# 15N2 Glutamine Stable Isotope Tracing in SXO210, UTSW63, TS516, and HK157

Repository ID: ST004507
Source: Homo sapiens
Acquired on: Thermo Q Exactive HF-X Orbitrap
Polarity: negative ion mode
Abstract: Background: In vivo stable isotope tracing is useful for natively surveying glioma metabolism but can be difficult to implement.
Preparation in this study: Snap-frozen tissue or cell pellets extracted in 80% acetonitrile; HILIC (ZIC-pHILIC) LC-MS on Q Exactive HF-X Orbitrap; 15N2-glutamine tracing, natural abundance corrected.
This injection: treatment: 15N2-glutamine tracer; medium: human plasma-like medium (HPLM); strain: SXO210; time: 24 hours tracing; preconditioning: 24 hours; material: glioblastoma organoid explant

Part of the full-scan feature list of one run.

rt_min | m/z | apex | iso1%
1.96 | 83.025 | 8.3e5 | -
1.98 | 207.012 | 1.4e7 | -
1.98 | 192.049 | 1.3e7 | 9
1.98 | 333.091 | 7.7e6 | 17
1.98 | 289.101 | 2.3e6 | 22
2.00 | 94.981 | 5.5e7 | -
2.00 | 76.970 | 8.1e6 | -
2.00 | 114.936 | 5.7e6 | -
2.00 | 185.028 | 4.1e6 | 8
2.00 | 312.291 | 9.0e5 | -
2.00 | 129.092 | 7.5e5 | -
2.02 | 116.934 | 2.2e6 | -
2.04 | 207.012 | 3.3e7 | 10
2.04 | 171.102 | 2.3e6 | 11
2.04 | 165.068 | 9.5e5 | -
2.06 | 145.087 | 1.6e6 | -
2.08 | 283.264 | 2.0e7 | -
2.08 | 281.248 | 7.2e6 | -
2.08 | 129.056 | 6.2e6 | 6
2.08 | 215.092 | 7.1e5 | -
2.09 | 180.033 | 2.4e6 | -
2.11 | 135.971 | 1.9e6 | -
2.13 | 179.038 | 1.4e6 | -
2.13 | 199.007 | 1.2e6 | -
2.15 | 137.024 | 2.9e6 | 7
2.17 | 94.981 | 5.2e7 | -
2.19 | 188.951 | 8.2e5 | -
2.21 | 94.998 | 7.7e5 | -
2.23 | 242.176 | 1.9e7 | 14
2.25 | 249.078 | 1.9e6 | 22
2.25 | 443.171 | 1.4e6 | 27
2.27 | 94.981 | 5.4e7 | -
2.27 | 248.080 | 2.4e7 | 23
2.27 | 171.012 | 7.5e6 | 8
2.27 | 115.076 | 3.0e6 | -
2.27 | 255.088 | 2.3e6 | 25
2.27 | 464.314 | 2.3e6 | 23
2.28 | 165.055 | 4.9e6 | 8
2.28 | 157.087 | 1.0e6 | -
2.30 | 241.072 | 3.5e6 | 19
2.30 | 480.309 | 1.4e6 | 25
2.30 | 149.061 | 1.4e6 | 9
2.30 | 301.032 | 1.1e6 | -
2.30 | 171.066 | 8.2e5 | -
2.32 | 241.084 | 1.7e6 | -
2.32 | 228.160 | 1.1e6 | -
2.32 | 436.283 | 7.4e5 | -
2.34 | 101.061 | 3.7e6 | 7
2.38 | 76.970 | 8.5e6 | -
2.40 | 94.981 | 5.0e7 | -
2.49 | 94.981 | 5.4e7 | -
2.49 | 163.061 | 5.5e6 | -
2.49 | 114.936 | 2.3e6 | -
2.51 | 169.098 | 8.0e5 | -
2.53 | 101.061 | 4.4e6 | -
2.57 | 94.981 | 5.4e7 | 0
2.59 | 166.054 | 8.1e6 | -
2.59 | 96.970 | 2.5e6 | -
2.61 | 94.981 | 5.8e7 | -
2.68 | 166.054 | 8.1e6 | -
2.68 | 172.958 | 4.4e6 | -
2.68 | 94.998 | 8.6e5 | -
2.72 | 101.061 | 3.9e6 | -
2.72 | 121.031 | 1.7e6 | -
2.76 | 94.981 | 6.0e7 | 0
2.76 | 76.970 | 9.3e6 | -
2.82 | 76.970 | 9.5e6 | -
2.82 | 255.233 | 6.2e6 | -
2.82 | 154.947 | 9.5e5 | -
2.83 | 94.963 | 7.9e5 | -
2.85 | 94.998 | 8.4e5 | -
2.91 | 94.981 | 6.0e7 | -
2.93 | 94.981 | 5.7e7 | -
2.93 | 167.020 | 1.4e6 | -
2.97 | 101.061 | 3.9e6 | -
2.99 | 94.981 | 6.4e7 | -
2.99 | 135.945 | 2.8e7 | -
2.99 | 137.940 | 1.1e7 | -
2.99 | 166.054 | 8.9e6 | -
2.99 | 96.977 | 1.9e6 | -
3.08 | 94.981 | 6.0e7 | -
3.08 | 76.970 | 1.0e7 | -
3.08 | 95.980 | 3.0e6 | 15
3.16 | 101.061 | 3.8e6 | -
3.16 | 114.936 | 3.4e6 | -
3.16 | 270.102 | 1.8e6 | -
3.18 | 76.970 | 9.3e6 | -
3.18 | 96.977 | 1.9e6 | -
3.18 | 207.012 | 1.5e6 | 9
3.18 | 192.049 | 7.3e5 | -
3.22 | 155.002 | 1.4e7 | -
3.23 | 94.981 | 5.7e7 | 0
3.23 | 255.233 | 8.3e6 | -
3.23 | 87.009 | 1.2e6 | -
3.27 | 94.981 | 5.8e7 | -
3.33 | 135.945 | 2.3e7 | -
3.37 | 327.181 | 8.0e5 | -
3.39 | 255.233 | 9.4e6 | -
3.41 | 141.017 | 3.5e6 | -
3.43 | 165.019 | 2.6e7 | -
3.43 | 114.936 | 4.4e6 | -
3.43 | 135.971 | 1.3e6 | -
3.44 | 94.981 | 5.7e7 | -
3.44 | 121.029 | 6.9e6 | -
3.44 | 172.958 | 5.0e6 | -
3.46 | 248.080 | 1.2e7 | -
3.46 | 242.176 | 2.8e6 | 14
3.46 | 196.065 | 7.4e5 | -
3.48 | 171.102 | 9.3e5 | -
3.50 | 135.945 | 2.2e7 | -
3.50 | 121.030 | 5.9e6 | -
3.54 | 255.088 | 1.4e6 | -
3.54 | 249.078 | 1.1e6 | 28
3.54 | 214.145 | 1.1e6 | -
3.54 | 176.983 | 7.6e5 | -
3.54 | 156.001 | 6.8e5 | -
3.54 | 131.071 | 6.5e5 | -
3.56 | 94.981 | 5.7e7 | 0
3.56 | 248.080 | 1.5e7 | 24
3.56 | 121.029 | 7.0e6 | -
3.60 | 101.061 | 3.8e6 | -
3.60 | 241.072 | 3.8e6 | 21
3.60 | 241.084 | 9.1e5 | -
3.62 | 94.981 | 5.5e7 | 0
3.63 | 171.066 | 6.8e5 | -
3.65 | 94.981 | 5.9e7 | -
3.65 | 76.970 | 9.3e6 | -
3.65 | 172.958 | 4.8e6 | -
3.65 | 114.936 | 3.9e6 | -
3.65 | 111.020 | 1.7e6 | -
3.67 | 163.061 | 3.7e6 | -
3.67 | 353.049 | 3.4e6 | 21
3.67 | 141.017 | 2.1e6 | -
3.67 | 475.161 | 9.0e5 | 30
3.67 | 599.320 | 7.0e5 | 28
3.71 | 83.025 | 7.9e5 | -
3.73 | 106.041 | 9.3e5 | -
3.75 | 94.981 | 4.8e7 | -
3.75 | 451.225 | 7.4e6 | 28
3.83 | 135.945 | 1.3e7 | -
3.92 | 261.134 | 6.7e5 | 13
3.96 | 73.030 | 1.3e6 | -
4.02 | 337.133 | 8.3e5 | 17
4.06 | 73.029 | 1.6e6 | -
4.08 | 101.061 | 4.2e6 | -
4.19 | 94.981 | 7.8e6 | -
4.27 | 133.992 | 1.3e6 | 3
4.29 | 119.035 | 4.1e6 | -
4.35 | 119.035 | 4.4e6 | -
4.37 | 94.981 | 7.4e6 | -
4.37 | 101.061 | 4.2e6 | -
4.37 | 87.045 | 1.4e6 | 4
4.37 | 126.017 | 1.2e6 | 4
4.43 | 94.981 | 7.1e6 | 1
4.54 | 134.047 | 8.4e5 | 6
4.56 | 101.061 | 4.1e6 | -
4.62 | 255.233 | 2.9e6 | -
4.66 | 166.054 | 3.3e6 | -
4.66 | 73.029 | 1.4e6 | -
4.66 | 156.991 | 6.6e5 | -
4.72 | 121.030 | 1.9e6 | -
4.72 | 112.052 | 9.4e5 | 4
4.72 | 186.113 | 8.7e5 | 8
4.74 | 76.970 | 7.7e5 | -
4.76 | 106.041 | 8.1e5 | -
4.79 | 119.035 | 5.3e6 | -
4.79 | 137.036 | 1.6e6 | 6
4.83 | 94.981 | 6.5e6 | -
4.83 | 101.061 | 3.8e6 | -
4.87 | 110.976 | 1.9e6 | -
4.89 | 83.025 | 7.9e5 | -
4.89 | 106.041 | 7.6e5 | -
4.93 | 101.061 | 4.2e6 | -
4.95 | 94.981 | 6.2e6 | -
4.95 | 121.029 | 2.3e6 | -
4.99 | 243.062 | 1.9e6 | 10
5.01 | 165.019 | 7.0e6 | -
5.01 | 119.035 | 6.3e6 | -
5.01 | 126.017 | 1.1e6 | -
5.05 | 94.981 | 5.6e6 | -
5.07 | 135.031 | 3.8e6 | -
5.07 | 121.030 | 1.8e6 | -
5.12 | 101.061 | 3.9e6 | -
5.14 | 135.031 | 8.6e6 | 5
5.16 | 156.991 | 9.5e5 | -
5.22 | 115.040 | 1.6e6 | 5
5.24 | 101.061 | 4.1e6 | -
5.28 | 101.061 | 3.9e6 | -
5.30 | 119.035 | 6.5e6 | -
5.30 | 121.030 | 2.1e6 | 2
5.32 | 270.102 | 1.5e6 | -
5.34 | 119.035 | 8.2e6 | -
5.34 | 106.041 | 9.1e5 | -
5.38 | 101.061 | 3.8e6 | -
5.38 | 156.991 | 1.6e6 | -
5.47 | 119.035 | 9.1e6 | -
5.53 | 101.061 | 3.9e6 | -
5.55 | 119.035 | 8.7e6 | -
5.55 | 164.072 | 7.6e5 | -
5.57 | 94.981 | 2.8e6 | -
5.59 | 255.233 | 1.9e6 | -
5.63 | 101.061 | 3.8e6 | -
5.63 | 164.072 | 1.6e6 | 7
5.67 | 119.035 | 9.8e6 | -
5.67 | 106.041 | 1.1e6 | 5
5.74 | 267.073 | 1.8e6 | -
5.78 | 130.087 | 2.5e6 | 6
5.82 | 267.073 | 3.7e6 | 10
5.84 | 141.017 | 1.0e7 | -
5.84 | 101.061 | 3.6e6 | -
5.88 | 119.035 | 1.1e7 | -
5.92 | 119.035 | 1.1e7 | -
5.96 | 146.966 | 1.2e7 | -
5.96 | 197.852 | 6.8e5 | 6
5.97 | 101.061 | 3.0e6 | -
6.01 | 119.035 | 1.1e7 | -
6.03 | 146.966 | 1.2e7 | -
6.03 | 106.041 | 9.9e5 | -
6.03 | 115.040 | 7.2e5 | -
6.05 | 101.061 | 2.5e6 | -
6.15 | 141.017 | 1.2e7 | -
6.15 | 119.035 | 1.0e7 | -
6.15 | 156.991 | 3.5e6 | -
6.17 | 217.003 | 2.2e6 | -
6.17 | 101.024 | 7.9e5 | -
6.19 | 89.024 | 8.7e5 | -
6.23 | 89.024 | 2.1e6 | -
6.23 | 106.041 | 8.2e5 | 4
6.27 | 101.024 | 7.5e5 | -
6.29 | 89.024 | 1.5e7 | -
6.33 | 187.042 | 1.0e7 | 6
6.33 | 186.045 | 2.6e6 | 5
6.35 | 89.024 | 3.8e7 | 0
6.35 | 90.028 | 1.0e6 | 5
6.39 | 89.023 | 6.6e5 | 10
6.42 | 89.024 | 2.4e7 | -
6.42 | 141.017 | 8.2e6 | -
6.42 | 156.991 | 2.2e6 | -
6.44 | 89.024 | 1.5e7 | -
6.44 | 119.035 | 6.1e6 | -
6.44 | 217.003 | 2.0e6 | -
6.44 | 101.024 | 8.3e5 | -
6.48 | 119.035 | 8.3e6 | -
6.52 | 151.026 | 1.3e6 | 5
6.56 | 141.017 | 7.1e6 | -
6.66 | 89.024 | 5.4e6 | -
6.66 | 156.991 | 2.1e6 | -
6.66 | 121.030 | 1.4e6 | -
6.66 | 101.061 | 1.1e6 | -
6.70 | 119.035 | 7.4e6 | -
6.70 | 89.024 | 4.5e6 | -
6.72 | 141.017 | 7.5e6 | -
6.72 | 121.029 | 1.3e6 | -
6.74 | 128.035 | 1.3e6 | -
6.82 | 128.035 | 2.8e6 | 4
6.84 | 89.024 | 2.8e6 | -
6.84 | 237.091 | 8.2e5 | 7
6.90 | 119.035 | 1.2e7 | -
6.90 | 174.992 | 9.5e5 | 3
6.92 | 217.003 | 3.8e6 | 6
6.92 | 101.061 | 1.6e6 | -
6.92 | 201.025 | 7.1e5 | -
6.92 | 115.040 | 6.8e5 | -
6.92 | 240.969 | 6.7e5 | -
7.00 | 94.981 | 7.9e5 | -
7.02 | 119.035 | 1.1e7 | -
7.02 | 217.003 | 3.7e6 | -
7.02 | 89.024 | 3.0e6 | -
7.02 | 127.001 | 1.9e6 | 3
7.03 | 141.017 | 1.4e7 | 4
7.03 | 156.991 | 3.8e6 | 4
7.03 | 121.029 | 2.8e6 | -
7.03 | 123.902 | 9.1e5 | -
7.17 | 172.958 | 2.1e6 | -
7.17 | 94.981 | 1.4e6 | -
7.17 | 166.054 | 9.6e5 | -
7.19 | 101.061 | 2.2e6 | -
7.21 | 155.002 | 5.4e6 | -
7.21 | 121.030 | 3.7e6 | -
7.23 | 165.019 | 1.8e7 | -
7.25 | 99.006 | 6.5e5 | -
7.27 | 156.991 | 2.8e6 | -
7.29 | 172.958 | 4.3e6 | -
7.32 | 119.035 | 1.0e7 | -
7.38 | 141.017 | 9.4e6 | -
7.38 | 121.030 | 7.7e6 | -
7.38 | 171.066 | 9.4e5 | 7
7.40 | 215.033 | 1.4e6 | -
7.42 | 101.061 | 2.6e6 | -
7.42 | 154.947 | 1.6e6 | -
7.44 | 166.022 | 3.1e6 | -
7.46 | 105.019 | 6.8e5 | -
7.48 | 121.029 | 9.3e6 | -
7.48 | 172.831 | 1.6e6 | -
7.48 | 166.054 | 9.4e5 | -
7.52 | 172.958 | 6.7e6 | -
7.54 | 208.934 | 5.5e6 | -
7.54 | 94.981 | 4.5e6 | -
7.54 | 170.833 | 4.3e6 | 5
7.54 | 166.022 | 3.4e6 | -
7.54 | 168.836 | 2.9e6 | -
7.54 | 210.931 | 2.0e6 | -
7.55 | 187.097 | 1.6e6 | 9
7.57 | 101.061 | 2.6e6 | -
7.57 | 232.979 | 9.0e5 | -
7.59 | 154.948 | 1.5e6 | -
7.63 | 172.958 | 7.3e6 | -
7.63 | 208.934 | 6.6e6 | -
7.63 | 170.997 | 1.8e6 | 4
7.65 | 194.906 | 6.6e5 | -
7.67 | 166.022 | 4.5e6 | -
7.67 | 130.062 | 8.6e5 | -
7.67 | 137.986 | 7.3e5 | -
7.69 | 155.002 | 1.2e7 | -
7.69 | 88.040 | 2.3e6 | -
7.71 | 335.049 | 6.8e6 | 9
7.71 | 94.981 | 5.4e6 | -
7.71 | 118.051 | 1.0e6 | -
7.71 | 245.043 | 9.1e5 | -
7.73 | 167.021 | 3.3e7 | 5
7.80 | 119.035 | 1.2e7 | -
7.80 | 252.884 | 9.4e5 | -
7.80 | 254.882 | 9.2e5 | -
7.82 | 96.970 | 1.0e7 | 1
7.82 | 215.033 | 9.4e6 | 5
7.82 | 101.061 | 2.5e6 | -
7.82 | 80.917 | 1.5e6 | -
7.82 | 78.919 | 1.3e6 | -
7.84 | 165.019 | 1.3e8 | -
7.84 | 121.029 | 3.4e7 | -
7.84 | 208.934 | 2.4e7 | -
7.84 | 92.928 | 1.1e7 | -
7.84 | 210.931 | 9.5e6 | -
7.84 | 130.957 | 8.0e6 | -
7.84 | 209.934 | 2.5e6 | 14
7.86 | 96.970 | 1.5e7 | 1
7.86 | 124.007 | 6.6e6 | 2
7.86 | 276.931 | 2.1e6 | -
7.86 | 329.922 | 2.0e6 | -
7.86 | 314.905 | 1.2e6 | -
7.86 | 311.912 | 7.3e5 | -
7.86 | 260.918 | 7.3e5 | -
7.86 | 380.905 | 6.8e5 | 27
7.88 | 330.919 | 8.5e6 | 22
7.88 | 198.954 | 3.3e6 | -
7.88 | 232.924 | 3.0e6 | -
7.88 | 286.912 | 2.1e6 | -
7.88 | 252.941 | 2.1e6 | -
7.88 | 110.899 | 1.9e6 | -
7.88 | 288.909 | 8.9e5 | -
7.88 | 87.009 | 8.8e5 | -
7.90 | 124.007 | 6.1e6 | 2
7.90 | 89.024 | 6.0e6 | 2
7.90 | 75.009 | 1.0e6 | -
7.90 | 102.020 | 9.7e5 | -
7.90 | 197.958 | 7.9e5 | -
7.90 | 254.938 | 7.5e5 | -
7.92 | 94.925 | 8.5e6 | -
7.92 | 258.921 | 7.0e6 | -
7.92 | 108.902 | 3.1e6 | -
7.92 | 312.908 | 2.9e6 | 23
7.92 | 257.925 | 1.6e6 | -
7.92 | 336.898 | 9.9e5 | 19
7.92 | 137.024 | 9.9e5 | -
7.94 | 128.035 | 1.3e6 | -
7.94 | 259.920 | 1.3e6 | -
7.95 | 96.970 | 1.4e7 | -
7.95 | 92.928 | 1.2e7 | -
7.95 | 130.957 | 8.6e6 | -
7.95 | 132.954 | 2.9e6 | -
7.95 | 117.019 | 9.5e5 | -
7.95 | 134.894 | 7.2e5 | -
7.95 | 88.004 | 6.9e5 | -
7.95 | 140.048 | 6.9e5 | -
7.97 | 145.062 | 8.6e6 | 5
7.97 | 170.833 | 8.2e6 | 4
7.97 | 168.836 | 4.7e6 | -
7.97 | 132.868 | 1.6e6 | -
7.97 | 174.829 | 1.5e6 | -
7.97 | 173.082 | 1.5e6 | -
7.97 | 377.085 | 1.0e6 | -
7.97 | 134.865 | 1.0e6 | -
7.97 | 174.827 | 7.5e5 | -
7.99 | 165.019 | 2.6e8 | -
7.99 | 121.029 | 5.9e7 | -
7.99 | 246.057 | 7.0e5 | -
7.99 | 167.836 | 6.9e5 | -
8.01 | 323.037 | 2.1e6 | 13
8.01 | 255.233 | 1.6e6 | -
8.07 | 165.058 | 2.6e6 | -
8.07 | 165.024 | 1.7e6 | 7
8.09 | 155.002 | 1.3e7 | 2
8.09 | 165.015 | 2.0e6 | 10
8.09 | 156.991 | 1.2e6 | -
8.11 | 121.029 | 5.5e7 | -
8.11 | 101.061 | 2.9e6 | -
8.11 | 165.015 | 1.9e6 | 10
8.11 | 165.014 | 1.6e6 | 12
8.11 | 165.025 | 8.4e5 | 15
8.13 | 165.022 | 2.2e6 | 9
